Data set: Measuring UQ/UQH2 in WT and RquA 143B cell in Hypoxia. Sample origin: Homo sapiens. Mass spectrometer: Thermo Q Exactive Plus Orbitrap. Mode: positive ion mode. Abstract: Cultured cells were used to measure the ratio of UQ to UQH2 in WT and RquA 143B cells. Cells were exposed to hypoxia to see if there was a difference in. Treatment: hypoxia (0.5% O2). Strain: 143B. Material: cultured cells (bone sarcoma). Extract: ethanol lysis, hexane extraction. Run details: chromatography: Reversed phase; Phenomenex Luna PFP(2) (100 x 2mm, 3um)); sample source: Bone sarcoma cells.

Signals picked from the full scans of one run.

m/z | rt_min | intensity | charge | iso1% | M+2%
909.544 | 0.76 | 2.0e5 | - | - | -
798.626 | 0.76 | 1.8e5 | - | - | -
692.834 | 0.76 | 1.8e5 | 1 | 14 | -
835.683 | 0.77 | 2.3e5 | - | - | -
644.832 | 0.77 | 1.9e5 | - | - | -
742.572 | 0.77 | 8.9e5 | - | - | -
796.076 | 0.77 | 2.7e5 | 1 | 48 | 14
837.553 | 0.77 | 2.6e5 | - | - | -
754.549 | 0.77 | 2.3e5 | 1 | 46 | -
767.570 | 0.77 | 2.2e5 | - | - | -
791.534 | 0.77 | 2.2e5 | - | - | -
784.574 | 0.78 | 1.4e6 | - | - | -
785.576 | 0.79 | 5.6e5 | - | - | -
826.550 | 0.79 | 3.2e5 | 1 | 42 | 24
798.530 | 0.80 | 1.7e6 | 1 | 49 | 19
824.534 | 0.80 | 7.0e5 | 1 | 52 | -
790.651 | 0.80 | 2.9e5 | - | - | -
731.593 | 0.80 | 2.0e5 | - | - | -
800.640 | 0.81 | 2.5e5 | - | - | -
799.548 | 0.82 | 2.3e5 | - | - | -
839.638 | 0.83 | 2.6e5 | 1 | 50 | -
884.595 | 0.83 | 3.3e5 | 1 | 57 | -
731.588 | 0.85 | 2.2e5 | - | - | -
840.556 | 0.85 | 6.3e5 | 1 | 46 | 11
796.542 | 0.87 | 7.2e5 | 1 | 45 | 16
751.517 | 0.87 | 6.7e5 | - | - | -
773.494 | 0.87 | 1.8e5 | - | - | -
797.634 | 0.87 | 1.8e5 | - | - | -
663.447 | 0.87 | 1.8e5 | - | - | -
860.501 | 0.88 | 2.3e5 | - | - | -
752.516 | 0.89 | 1.5e6 | 1 | 42 | 15
761.481 | 0.90 | 2.2e5 | - | - | -
776.567 | 0.90 | 3.1e5 | - | - | -
708.488 | 0.91 | 2.1e6 | 1 | 41 | 10
801.648 | 0.91 | 1.8e5 | - | - | -
664.463 | 0.93 | 3.0e6 | 1 | 39 | 10
704.531 | 0.94 | 2.4e5 | - | - | -
620.437 | 0.96 | 3.5e6 | 1 | 36 | -
800.631 | 0.96 | 4.2e5 | - | - | -
814.649 | 0.97 | 7.5e5 | - | - | -
760.876 | 0.97 | 1.9e5 | - | - | -
627.534 | 0.97 | 4.4e5 | - | - | -
704.532 | 0.98 | 2.4e5 | - | - | -
761.485 | 1.00 | 2.1e5 | - | - | -
628.535 | 1.04 | 1.9e5 | - | - | -
761.483 | 1.07 | 2.1e5 | - | - | -
731.580 | 1.07 | 1.8e5 | - | - | -
704.534 | 1.08 | 1.9e5 | - | - | -
704.517 | 1.12 | 2.2e5 | - | - | -
761.483 | 1.18 | 2.0e5 | - | - | -
704.538 | 1.18 | 1.8e5 | - | - | -
750.547 | 1.23 | 1.8e5 | - | - | -
663.451 | 1.26 | 4.3e5 | - | - | -
750.525 | 1.26 | 2.0e5 | - | - | -
814.658 | 1.27 | 7.6e5 | - | - | -
614.621 | 1.27 | 2.2e5 | 1 | 42 | -
693.552 | 1.28 | 2.7e5 | - | - | -
850.669 | 1.28 | 1.7e5 | 1 | 54 | -
761.480 | 1.29 | 2.1e5 | - | - | -
786.600 | 1.30 | 1.5e7 | - | - | -
768.554 | 1.30 | 4.9e6 | - | - | -
718.554 | 1.30 | 2.3e6 | - | - | -
692.550 | 1.30 | 6.1e5 | - | - | -
817.715 | 1.30 | 2.6e5 | - | - | -
760.303 | 1.30 | 2.5e5 | - | - | -
840.654 | 1.31 | 1.9e5 | - | - | -
750.545 | 1.31 | 1.9e5 | - | - | -
787.602 | 1.32 | 7.6e6 | - | - | -
769.558 | 1.32 | 2.4e6 | - | - | -
719.558 | 1.32 | 1.0e6 | - | - | -
816.702 | 1.32 | 5.8e5 | - | - | -
612.608 | 1.33 | 2.7e5 | - | - | -
801.650 | 1.33 | 1.8e5 | - | - | -
824.653 | 1.38 | 4.6e5 | - | - | -
760.362 | 1.38 | 2.8e5 | - | - | -
776.551 | 1.38 | 1.4e6 | - | - | -
663.451 | 1.41 | 3.9e5 | - | - | -
760.470 | 1.43 | 3.5e5 | - | - | -
603.534 | 1.51 | 2.8e5 | - | - | -
760.468 | 1.51 | 3.4e5 | - | - | -
663.451 | 1.58 | 4.2e5 | - | - | -
744.565 | 1.58 | 2.6e6 | 1 | 50 | -
777.557 | 1.58 | 7.7e5 | - | - | -
761.480 | 1.58 | 1.8e5 | - | - | -
760.470 | 1.59 | 3.6e5 | - | - | -
760.470 | 1.62 | 3.5e5 | - | - | -
612.608 | 1.63 | 4.4e5 | 1 | 43 | -
614.622 | 1.63 | 3.6e5 | - | - | -
815.705 | 1.66 | 1.1e6 | - | - | -
760.470 | 1.84 | 3.3e5 | - | - | -
663.451 | 1.84 | 3.0e5 | - | - | -
760.469 | 1.88 | 3.2e5 | - | - | -
791.644 | 1.88 | 1.9e5 | - | - | -
663.452 | 1.95 | 4.3e5 | - | - | -
664.442 | 1.96 | 1.9e5 | - | - | -
760.470 | 1.96 | 2.8e5 | - | - | -
663.453 | 2.07 | 5.0e5 | - | - | -
664.448 | 2.07 | 2.1e5 | - | - | -
647.457 | 2.07 | 1.8e5 | 1 | 40 | -
807.572 | 2.10 | 8.5e5 | - | - | -
806.569 | 2.18 | 1.6e6 | - | - | -
760.470 | 2.26 | 2.7e5 | - | - | -
752.558 | 2.30 | 2.3e6 | - | - | -
612.610 | 2.31 | 4.5e5 | 1 | 51 | -
614.621 | 2.31 | 3.6e5 | 1 | 49 | 23
760.470 | 2.35 | 2.5e5 | - | - | -
663.452 | 2.37 | 3.5e5 | - | - | -
815.703 | 2.44 | 7.8e5 | - | - | -
815.682 | 2.46 | 7.6e5 | - | - | -
760.470 | 2.46 | 2.4e5 | - | - | -
776.564 | 2.46 | 3.9e5 | - | - | -
776.540 | 2.47 | 4.3e5 | - | - | -
760.470 | 2.48 | 2.3e5 | - | - | -
815.703 | 2.49 | 7.8e5 | - | - | -
760.470 | 2.52 | 2.3e5 | - | - | -
728.520 | 2.53 | 7.2e5 | 1 | 45 | -
834.597 | 2.54 | 2.8e5 | 1 | 25 | -
630.625 | 2.55 | 3.1e5 | 1 | 46 | -
632.635 | 2.55 | 2.6e5 | 1 | 39 | 24
663.451 | 2.55 | 2.3e5 | - | - | -
832.584 | 2.55 | 1.0e6 | 1 | 58 | -
782.568 | 2.55 | 2.9e6 | 1 | 51 | -
763.600 | 2.55 | 1.4e6 | - | - | -
753.561 | 2.55 | 1.1e6 | - | - | -
815.680 | 2.55 | 8.9e5 | - | - | -
612.609 | 2.55 | 4.5e5 | 1 | 51 | -
837.620 | 2.55 | 4.0e5 | - | - | -
776.560 | 2.55 | 3.9e5 | - | - | -
614.621 | 2.55 | 3.0e5 | - | - | -
730.556 | 2.55 | 2.1e5 | - | - | -
836.618 | 2.56 | 6.8e5 | - | - | -
816.696 | 2.58 | 4.6e5 | - | - | -
675.542 | 2.58 | 4.2e5 | - | - | -
816.685 | 2.59 | 4.0e5 | - | - | -
862.632 | 2.61 | 4.0e5 | - | - | -
676.543 | 2.61 | 2.0e5 | - | - | -
863.637 | 2.62 | 2.1e5 | - | - | -
864.652 | 2.62 | 2.5e5 | - | - | -
817.716 | 2.63 | 1.9e5 | - | - | -
709.547 | 2.64 | 2.6e5 | - | - | -
815.681 | 2.64 | 8.9e5 | 1 | 52 | -
707.541 | 2.66 | 5.4e6 | - | - | -
706.538 | 2.69 | 1.3e7 | - | - | -
708.544 | 2.69 | 1.3e6 | - | - | -
702.547 | 2.69 | 5.0e5 | - | - | -
730.561 | 2.70 | 1.8e5 | - | - | -
663.452 | 2.73 | 2.9e5 | 1 | 49 | 11
760.470 | 2.74 | 1.9e5 | - | - | -
760.470 | 2.80 | 1.9e5 | - | - | -
701.561 | 2.81 | 2.9e5 | - | - | -
816.679 | 2.83 | 3.9e5 | - | - | -
760.470 | 2.88 | 1.9e5 | - | - | -
816.690 | 2.90 | 4.0e5 | - | - | -
760.470 | 2.96 | 1.8e5 | - | - | -
817.717 | 3.02 | 1.8e5 | 1 | 25 | -
614.621 | 3.11 | 2.5e5 | 1 | 42 | 17
816.692 | 3.14 | 3.9e5 | 1 | 39 | -
630.625 | 3.20 | 2.7e5 | 1 | 45 | -
632.636 | 3.20 | 2.2e5 | 1 | 38 | -
663.451 | 3.20 | 2.4e5 | 1 | 45 | -
817.716 | 3.21 | 1.9e5 | - | - | -
689.558 | 3.22 | 3.7e5 | - | - | -
760.469 | 3.23 | 1.8e5 | - | - | -
614.622 | 3.24 | 2.1e5 | - | - | -
690.558 | 3.25 | 2.2e5 | - | - | -
732.554 | 3.25 | 9.0e6 | 1 | 45 | -
817.717 | 3.25 | 1.9e5 | 1 | 23 | -
816.686 | 3.25 | 4.5e5 | - | - | -
754.554 | 3.25 | 6.2e5 | - | - | -
791.636 | 3.26 | 2.9e5 | - | - | -
817.694 | 3.26 | 1.8e5 | - | - | -
816.679 | 3.28 | 4.4e5 | - | - | -
817.718 | 3.28 | 1.9e5 | - | - | -
776.648 | 3.28 | 2.4e5 | - | - | -
612.609 | 3.29 | 2.8e5 | - | - | -
817.693 | 3.31 | 1.8e5 | - | - | -
663.452 | 3.35 | 2.5e5 | - | - | -
816.688 | 3.37 | 4.0e5 | - | - | -
776.668 | 3.48 | 2.2e5 | - | - | -
605.546 | 3.49 | 2.2e5 | - | - | -
816.684 | 3.49 | 3.8e5 | - | - | -
776.644 | 3.49 | 2.3e5 | - | - | -
630.626 | 3.51 | 2.2e5 | 1 | 45 | -
632.637 | 3.51 | 2.1e5 | 1 | 47 | 20
816.688 | 3.51 | 3.9e5 | - | - | -
630.622 | 3.52 | 2.3e5 | 1 | 46 | -
612.608 | 3.55 | 3.8e5 | 1 | 43 | -
614.621 | 3.55 | 2.7e5 | 1 | 44 | -
816.677 | 3.56 | 4.2e5 | - | - | -
791.631 | 3.56 | 2.8e5 | - | - | -
755.565 | 3.56 | 2.5e5 | - | - | -
817.720 | 3.56 | 1.9e5 | - | - | -
816.690 | 3.57 | 4.6e5 | - | - | -
817.718 | 3.59 | 1.9e5 | - | - | -
663.452 | 3.61 | 2.5e5 | 1 | 45 | 11
816.676 | 3.69 | 3.7e5 | - | - | -
816.691 | 3.71 | 3.7e5 | - | - | -
725.556 | 3.74 | 4.1e5 | - | - | -
816.684 | 3.74 | 3.9e5 | - | - | -
722.567 | 3.76 | 2.0e5 | - | - | -
700.573 | 3.76 | 1.3e6 | 1 | 47 | -
682.562 | 3.76 | 4.9e5 | 1 | 48 | 12
726.560 | 3.81 | 2.0e5 | - | - | -
785.595 | 3.81 | 2.0e5 | - | - | -
613.615 | 3.83 | 1.8e5 | - | - | -
750.639 | 3.84 | 2.0e5 | - | - | -
703.575 | 3.86 | 1.0e7 | 1 | 45 | -
785.579 | 3.86 | 2.5e5 | - | - | -
750.622 | 3.87 | 2.0e5 | - | - | -
817.692 | 3.92 | 2.3e5 | - | - | -
750.623 | 3.93 | 2.1e5 | - | - | -
750.642 | 3.94 | 2.0e5 | - | - | -
813.690 | 3.94 | 2.0e6 | - | - | -
750.622 | 3.95 | 2.3e5 | - | - | -
772.620 | 3.95 | 2.4e6 | - | - | -
773.625 | 3.96 | 1.2e6 | - | - | -
791.630 | 3.96 | 4.1e5 | - | - | -
764.608 | 3.96 | 3.4e5 | - | - | -
817.713 | 3.96 | 2.7e5 | 1 | 23 | -
853.683 | 3.97 | 1.9e5 | - | - | -
702.586 | 3.97 | 3.8e5 | - | - | -
811.615 | 3.99 | 2.6e5 | - | - | -
820.618 | 3.99 | 1.2e6 | - | - | -
779.576 | 3.99 | 5.6e5 | - | - | -
799.642 | 3.99 | 4.0e5 | - | - | -
837.624 | 3.99 | 3.5e5 | - | - | -
828.675 | 3.99 | 2.4e5 | - | - | -
808.583 | 3.99 | 2.4e6 | - | - | -
767.575 | 3.99 | 3.0e5 | - | - | -
842.673 | 3.99 | 1.8e5 | - | - | -
720.588 | 3.99 | 2.1e6 | - | - | -
800.639 | 3.99 | 4.9e5 | - | - | -
852.682 | 3.99 | 3.5e5 | - | - | -
848.656 | 3.99 | 2.3e5 | 1 | 50 | -
788.615 | 3.99 | 1.4e7 | 1 | 47 | 13
758.570 | 3.99 | 6.2e6 | 1 | 47 | -
746.605 | 3.99 | 5.4e6 | 1 | 45 | -
774.632 | 3.99 | 4.4e6 | 1 | 48 | -
744.590 | 3.99 | 3.6e6 | 1 | 47 | -
814.629 | 3.99 | 3.1e6 | - | - | -
748.618 | 3.99 | 2.7e6 | 1 | 41 | -
705.586 | 3.99 | 2.3e6 | - | - | -
770.598 | 3.99 | 1.5e6 | 1 | 49 | -
718.574 | 3.99 | 1.4e6 | - | - | -
815.666 | 3.99 | 1.4e6 | 1 | 52 | -
812.617 | 3.99 | 1.4e6 | - | - | -
763.603 | 3.99 | 1.3e6 | - | - | -
809.587 | 3.99 | 1.2e6 | - | - | -
794.601 | 3.99 | 9.2e5 | - | - | -
798.634 | 3.99 | 9.2e5 | - | - | -
822.634 | 3.99 | 8.4e5 | - | - | -
834.599 | 3.99 | 7.1e5 | - | - | -
802.665 | 3.99 | 7.0e5 | - | - | -
821.623 | 3.99 | 6.9e5 | - | - | -
824.649 | 3.99 | 5.1e5 | - | - | -
845.679 | 3.99 | 2.2e5 | - | - | -
778.572 | 4.00 | 1.1e6 | - | - | -
850.663 | 4.00 | 2.9e5 | - | - | -
801.655 | 4.00 | 2.4e5 | - | - | -
722.598 | 4.00 | 2.2e5 | - | - | -
781.590 | 4.00 | 1.8e5 | - | - | -
719.577 | 4.00 | 6.4e5 | - | - | -
750.641 | 4.00 | 2.6e5 | - | - | -
840.656 | 4.00 | 1.9e5 | - | - | -
795.604 | 4.00 | 4.3e5 | - | - | -
871.696 | 4.00 | 2.7e5 | - | - | -
780.577 | 4.00 | 4.5e5 | - | - | -
721.593 | 4.01 | 8.9e5 | - | - | -
866.667 | 4.01 | 1.8e5 | - | - | -
692.558 | 4.01 | 3.2e5 | - | - | -
612.607 | 4.01 | 1.5e6 | - | - | -
614.622 | 4.01 | 1.3e6 | 1 | 44 | -
803.666 | 4.01 | 3.4e5 | - | - | -
826.667 | 4.01 | 2.1e5 | - | - | -
796.607 | 4.01 | 2.3e6 | - | - | -
836.621 | 4.01 | 7.4e5 | - | - | -
690.544 | 4.01 | 7.2e5 | 1 | 45 | -
766.573 | 4.01 | 5.7e5 | - | - | -
793.592 | 4.01 | 5.5e5 | - | - | -
870.692 | 4.01 | 4.4e5 | - | - | -
823.637 | 4.01 | 4.2e5 | - | - | -
862.633 | 4.01 | 3.2e5 | - | - | -
817.691 | 4.01 | 2.9e5 | - | - | -
815.654 | 4.02 | 1.4e6 | - | - | -
776.653 | 4.02 | 6.4e5 | - | - | -
825.655 | 4.02 | 2.4e5 | - | - | -
730.577 | 4.02 | 2.2e5 | - | - | -
864.650 | 4.02 | 3.1e5 | - | - | -
797.610 | 4.02 | 1.1e6 | - | - | -
784.584 | 4.03 | 1.4e6 | 1 | 45 | -
792.588 | 4.03 | 1.1e6 | - | - | -
835.601 | 4.03 | 4.0e5 | - | - | -
844.676 | 4.03 | 3.4e5 | - | - | -
716.559 | 4.03 | 2.3e5 | 1 | 50 | -
863.640 | 4.03 | 1.9e5 | - | - | -
739.511 | 4.04 | 3.0e5 | - | - | -
738.507 | 4.06 | 6.1e5 | - | - | -
804.576 | 4.06 | 2.9e5 | - | - | -
764.613 | 4.06 | 1.9e5 | - | - | -
628.194 | 4.07 | 5.4e5 | 1 | 55 | 45
817.688 | 4.08 | 1.8e5 | - | - | -
613.612 | 4.09 | 6.7e5 | - | - | -
610.592 | 4.09 | 2.3e5 | 1 | 46 | -
764.519 | 4.10 | 2.2e5 | - | - | -
648.388 | 4.11 | 1.9e5 | 1 | 43 | 12
728.608 | 4.14 | 2.8e5 | 1 | 50 | -
764.506 | 4.16 | 2.4e5 | - | - | -
798.611 | 4.17 | 3.4e5 | 1 | 42 | -
632.394 | 4.22 | 9.5e5 | 1 | 41 | 11
615.368 | 4.22 | 8.7e5 | 1 | 44 | 13
660.421 | 4.22 | 1.7e5 | - | - | -
934.641 | 4.22 | 3.2e6 | 1 | 60 | 23
702.214 | 4.22 | 1.2e6 | 1 | 65 | 53
939.593 | 4.23 | 3.3e5 | 1 | 63 | -
607.391 | 4.23 | 3.3e5 | 1 | 40 | 9
674.515 | 4.23 | 3.1e5 | 1 | 48 | 14
725.517 | 4.24 | 3.7e5 | 1 | 46 | -
751.532 | 4.26 | 5.7e5 | 1 | 53 | -
806.612 | 4.28 | 5.1e5 | 1 | 56 | -
811.573 | 4.28 | 4.2e5 | - | - | -
777.544 | 4.28 | 3.0e5 | - | - | -
786.475 | 4.28 | 3.5e5 | 1 | 60 | -
665.432 | 4.30 | 2.8e5 | 1 | 45 | 12
711.539 | 4.30 | 4.4e5 | 1 | 43 | 11
972.735 | 4.30 | 2.5e5 | 1 | 57 | -
813.585 | 4.31 | 2.7e5 | - | - | -
619.411 | 4.31 | 2.4e5 | 1 | 40 | 9
647.421 | 4.31 | 2.0e5 | 1 | 46 | 10
782.573 | 4.32 | 2.3e5 | 1 | 47 | -
737.554 | 4.32 | 5.3e5 | 1 | 45 | 15
830.653 | 4.32 | 4.0e5 | 1 | 54 | -
695.443 | 4.32 | 2.3e5 | - | - | -
804.636 | 4.33 | 2.0e5 | 1 | 50 | -
808.586 | 4.33 | 3.0e5 | 1 | 53 | -
834.618 | 4.33 | 2.4e5 | 1 | 74 | -
628.630 | 4.33 | 2.0e5 | 1 | 43 | -
696.473 | 4.33 | 5.9e5 | 1 | 47 | 13
776.233 | 4.34 | 6.3e5 | 1 | 73 | 64
679.448 | 4.34 | 1.2e6 | 1 | 47 | 12
748.599 | 4.35 | 9.5e5 | 1 | 44 | 11
753.549 | 4.35 | 1.0e6 | 1 | 50 | -
774.618 | 4.35 | 1.5e6 | 1 | 47 | 14
779.564 | 4.36 | 1.9e6 | 1 | 51 | 16
805.577 | 4.37 | 3.0e5 | - | - | -
806.583 | 4.37 | 2.4e5 | - | - | -
810.585 | 4.38 | 2.9e5 | - | - | -
841.615 | 4.38 | 1.9e5 | 1 | 62 | 19
647.422 | 4.42 | 2.3e5 | 1 | 46 | -
793.563 | 4.43 | 2.6e5 | - | - | -
767.578 | 4.44 | 7.4e5 | - | - | -
739.570 | 4.44 | 8.7e6 | 1 | 46 | 13
765.586 | 4.44 | 4.9e6 | - | - | -
755.548 | 4.44 | 5.8e5 | 1 | 59 | 26
660.529 | 4.44 | 2.1e5 | 1 | 50 | -
735.615 | 4.44 | 1.1e6 | 1 | 25 | -
693.553 | 4.44 | 2.4e5 | 1 | 34 | -
615.623 | 4.44 | 2.1e5 | - | - | -
832.663 | 4.44 | 1.3e7 | - | - | -
742.575 | 4.44 | 3.9e5 | - | - | -
721.593 | 4.45 | 9.0e5 | - | - | -
791.623 | 4.45 | 6.1e5 | - | - | -
817.612 | 4.45 | 5.7e5 | - | - | -
800.640 | 4.45 | 5.5e5 | 1 | 49 | -
788.615 | 4.45 | 1.4e7 | 1 | 46 | -
760.585 | 4.45 | 1.2e7 | 1 | 45 | 29
833.667 | 4.45 | 6.8e6 | - | - | -
806.650 | 4.45 | 6.1e6 | - | - | -
746.604 | 4.45 | 5.6e6 | 1 | 45 | -
758.570 | 4.45 | 4.6e6 | 1 | 48 | -
787.599 | 4.45 | 4.2e6 | - | - | -
732.554 | 4.45 | 4.0e6 | - | - | -
814.627 | 4.45 | 3.1e6 | 1 | 46 | 27
784.665 | 4.45 | 3.0e6 | - | - | -
706.537 | 4.45 | 2.8e6 | 1 | 43 | 12
772.621 | 4.45 | 2.3e6 | 1 | 47 | -
734.570 | 4.45 | 2.2e6 | - | - | -
745.594 | 4.45 | 1.7e6 | - | - | -
836.617 | 4.45 | 7.1e5 | - | - | -
703.574 | 4.45 | 6.7e5 | - | - | -
719.577 | 4.45 | 6.3e5 | - | - | -
818.606 | 4.45 | 5.8e5 | - | - | -
837.604 | 4.45 | 4.2e5 | - | - | -
864.654 | 4.45 | 4.2e5 | - | - | -
871.698 | 4.45 | 3.9e5 | - | - | -
859.688 | 4.45 | 3.1e5 | - | - | -
605.620 | 4.45 | 3.0e5 | - | - | -
750.635 | 4.45 | 2.8e5 | - | - | -
622.614 | 4.45 | 2.8e5 | 1 | 44 | -
840.650 | 4.45 | 2.6e5 | - | - | -
764.622 | 4.45 | 1.9e5 | - | - | -
822.633 | 4.45 | 1.2e6 | 1 | 46 | -
848.645 | 4.45 | 8.9e5 | 1 | 53 | -
600.432 | 4.45 | 5.3e5 | - | - | -
625.444 | 4.45 | 3.8e5 | 1 | 35 | -
920.705 | 4.45 | 1.8e5 | - | - | -
786.595 | 4.46 | 8.1e6 | - | - | -
790.625 | 4.46 | 1.8e6 | - | - | -
630.619 | 4.46 | 1.7e6 | 1 | 48 | -
766.657 | 4.46 | 1.4e6 | 1 | 55 | -
763.602 | 4.46 | 1.2e6 | - | - | -
